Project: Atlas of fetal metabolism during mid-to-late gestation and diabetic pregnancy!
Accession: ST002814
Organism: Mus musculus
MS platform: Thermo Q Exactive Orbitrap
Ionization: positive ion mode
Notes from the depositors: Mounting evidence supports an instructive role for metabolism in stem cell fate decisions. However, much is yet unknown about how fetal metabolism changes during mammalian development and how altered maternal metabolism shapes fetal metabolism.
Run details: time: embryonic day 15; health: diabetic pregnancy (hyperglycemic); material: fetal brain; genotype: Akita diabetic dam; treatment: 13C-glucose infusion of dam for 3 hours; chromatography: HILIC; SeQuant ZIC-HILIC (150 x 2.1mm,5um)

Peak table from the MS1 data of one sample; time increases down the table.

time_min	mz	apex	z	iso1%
18.98	669.667	1.2e4	-	-
18.98	700.667	1.1e4	-	-
18.98	250.092	1.1e4	-	-
18.98	778.609	1.1e4	-	-
18.98	178.898	1.0e4	-	-
18.98	653.693	1.0e4	-	-
18.98	800.589	9.1e3	-	-
18.98	200.921	9.0e3	-	-
18.98	668.666	8.8e3	-	-
18.98	514.698	8.2e3	-	-
18.98	118.100	6.6e3	-	-
19.04	350.006	1.0e4	-	-
19.04	133.979	7.4e3	-	-
19.04	117.102	5.9e3	-	-
19.09	148.096	7.1e3	-	-
19.09	652.692	6.2e3	-	-
19.27	212.063	2.4e4	-	-
19.33	124.097	2.5e4	-	-
19.33	198.007	5.1e3	-	-
19.33	118.091	3.9e3	-	-
19.39	418.755	1.2e4	-	-
19.39	250.095	6.4e3	-	-
19.45	118.120	7.4e3	-	-
19.45	156.981	4.3e3	-	-
19.51	212.059	3.6e4	-	-
19.51	387.962	5.5e3	-	-
19.51	116.107	4.0e3	-	-
19.51	185.153	3.9e3	-	-
19.56	336.810	2.1e4	-	-
19.56	332.788	1.2e4	-	-
19.56	372.777	8.0e3	-	-
19.56	402.781	5.8e3	-	-
19.56	154.918	5.0e3	-	-
19.56	101.071	4.6e3	-	-
19.62	212.110	1.1e4	-	-
19.62	290.831	9.6e3	-	-
19.62	536.668	6.3e3	-	-
19.62	256.862	5.5e3	-	-
19.62	212.069	4.8e3	-	-
19.62	187.096	4.1e3	-	-
19.62	188.092	4.0e3	-	-
19.68	234.865	1.3e4	-	-
19.68	212.071	9.8e3	-	-
19.68	454.723	6.5e3	-	-
19.68	236.863	4.9e3	-	-
19.68	496.732	4.7e3	-	-
19.68	204.159	3.6e3	-	-
19.73	212.130	3.4e4	-	-
19.73	212.105	2.9e4	-	-
19.73	250.843	2.2e4	-	-
19.73	320.836	1.2e4	-	-
19.73	332.841	1.1e4	-	-
19.73	212.851	9.4e3	-	-
19.73	356.803	8.1e3	-	-
19.73	224.128	6.6e3	-	-
19.73	346.837	6.1e3	-	-
19.73	128.071	6.0e3	-	-
19.73	200.164	5.3e3	-	-
19.73	118.082	4.2e3	-	-
19.79	238.891	1.8e4	-	-
19.79	152.920	1.7e4	-	-
19.79	410.819	1.2e4	-	-
19.79	250.896	1.1e4	-	-
19.79	174.896	1.1e4	-	-
19.79	438.750	7.7e3	-	-
19.79	294.885	6.7e3	-	-
19.79	492.766	5.9e3	-	-
19.79	282.880	5.9e3	-	-
19.79	212.911	5.8e3	-	-
19.79	235.903	5.7e3	-	-
19.79	252.841	4.6e3	-	-
19.79	338.876	4.3e3	-	-
19.79	174.149	4.3e3	-	-
19.85	218.891	1.7e4	-	-
19.85	316.815	1.2e4	-	-
19.85	274.858	1.2e4	-	-
19.85	372.863	8.6e3	-	-
19.85	428.821	8.4e3	-	-
19.85	328.873	7.7e3	-	-
19.85	371.989	6.2e3	-	-
19.85	118.052	6.1e3	-	-
19.85	220.889	6.1e3	-	-
19.85	99.056	4.3e3	-	-
19.90	212.013	4.6e4	-	-
19.90	266.865	2.5e4	-	-
19.90	234.869	2.4e4	-	-
19.90	394.845	1.2e4	-	-
19.90	328.865	1.2e4	-	-
19.90	234.922	1.2e4	-	-
19.90	300.841	1.1e4	-	-
19.90	258.884	1.1e4	-	-
19.90	196.878	1.1e4	-	-
19.90	316.868	8.9e3	-	-
19.90	212.941	8.2e3	-	-
19.90	450.840	5.9e3	-	-
19.90	416.853	4.5e3	-	-
19.97	142.026	2.8e4	-	-
19.97	289.933	2.1e4	-	-
19.97	136.946	1.6e4	-	-
19.97	211.957	1.4e4	-	-
19.97	219.929	1.3e4	-	-
19.97	235.956	1.1e4	-	-
19.97	290.917	1.1e4	-	-
19.97	222.917	1.0e4	-	-
19.97	454.812	9.2e3	-	-
19.97	228.006	6.7e3	-	-
19.97	406.851	6.4e3	-	-
19.97	350.847	6.4e3	-	-
19.97	244.925	5.9e3	-	-
19.97	278.912	5.7e3	-	-
19.97	313.933	5.5e3	-	-
19.97	218.042	5.4e3	-	-
19.97	322.902	4.9e3	-	-
19.97	394.874	4.6e3	-	-
19.97	266.907	4.4e3	-	-
19.97	412.848	4.4e3	-	-
19.97	290.909	4.2e3	-	-
19.97	153.050	3.9e3	-	-
20.02	209.069	7.0e4	1	8
20.02	184.920	5.4e4	-	-
20.02	178.903	2.3e4	-	-
20.02	202.918	1.9e4	-	-
20.02	272.032	1.8e4	-	-
20.02	312.899	1.5e4	-	-
20.02	434.867	1.4e4	-	-
20.02	356.889	1.3e4	-	-
20.02	158.922	1.1e4	-	-
20.02	228.910	5.4e3	-	-
20.02	152.924	5.1e3	-	-
20.02	308.882	4.7e3	-	-
20.02	204.915	4.3e3	-	-
20.02	182.949	3.9e3	-	-
20.02	139.978	3.8e3	-	-
20.08	218.895	2.8e4	-	-
20.08	250.891	1.5e4	-	-
20.08	390.876	1.3e4	-	-
20.08	367.910	1.2e4	-	-
20.08	284.867	1.1e4	-	-
20.08	242.910	1.0e4	-	-
20.08	180.904	9.9e3	-	-
20.08	212.139	9.1e3	-	-
20.08	186.918	4.2e3	-	-
20.08	391.910	4.2e3	-	-
20.08	232.118	4.0e3	-	-
20.14	378.873	1.0e4	-	-
20.14	468.854	5.4e3	-	-
20.14	189.123	4.1e3	-	-
20.20	212.125	2.1e4	-	-
20.20	438.838	1.3e4	-	-
20.26	220.177	4.6e3	-	-
20.26	150.026	3.8e3	-	-
20.32	212.178	5.4e4	-	-
20.32	180.964	5.1e3	-	-
20.32	334.873	3.9e3	-	-
20.32	268.190	3.4e3	-	-
20.37	164.930	1.3e4	-	-
20.37	206.943	8.5e3	-	-
20.37	102.013	7.9e3	-	-
20.37	274.936	5.0e3	-	-
20.37	554.812	4.2e3	-	-
20.37	284.294	4.2e3	-	-
20.37	145.086	3.7e3	-	-
20.43	296.917	6.2e3	-	-
20.43	124.041	6.2e3	-	-
20.49	212.055	1.4e4	-	-
20.49	175.119	6.8e3	-	-
20.49	201.159	5.7e3	-	-
20.49	468.243	4.5e3	-	-
20.55	142.948	2.2e4	-	-
20.55	406.886	8.3e3	-	-
20.55	144.043	6.8e3	-	-
20.55	89.071	4.9e3	-	-
20.55	144.138	4.4e3	-	-
20.55	216.123	4.3e3	-	-
20.55	260.943	4.2e3	-	-
20.55	127.075	3.9e3	-	-
20.55	445.054	3.2e3	-	-
20.61	218.948	1.8e4	-	-
20.61	362.897	1.0e4	-	-
20.61	184.961	6.3e3	-	-
20.61	205.118	4.3e3	-	-
20.61	524.856	4.0e3	-	-
20.61	271.226	3.9e3	-	-
20.61	104.082	3.9e3	-	-
20.61	104.043	3.7e3	-	-
20.61	218.936	3.4e3	-	-
20.67	228.950	9.6e3	-	-
20.67	220.925	6.2e3	-	-
20.67	169.086	4.6e3	-	-
20.67	112.051	4.5e3	-	-
20.67	200.950	3.9e3	-	-
20.67	134.045	3.9e3	-	-
20.67	204.159	3.9e3	-	-
20.73	212.013	5.7e4	-	-
20.73	140.971	2.2e4	-	-
20.73	322.909	3.9e3	-	-
20.78	321.912	5.5e3	-	-
20.78	199.014	4.5e3	-	-
20.78	179.010	3.7e3	-	-
20.84	212.136	1.6e4	-	-
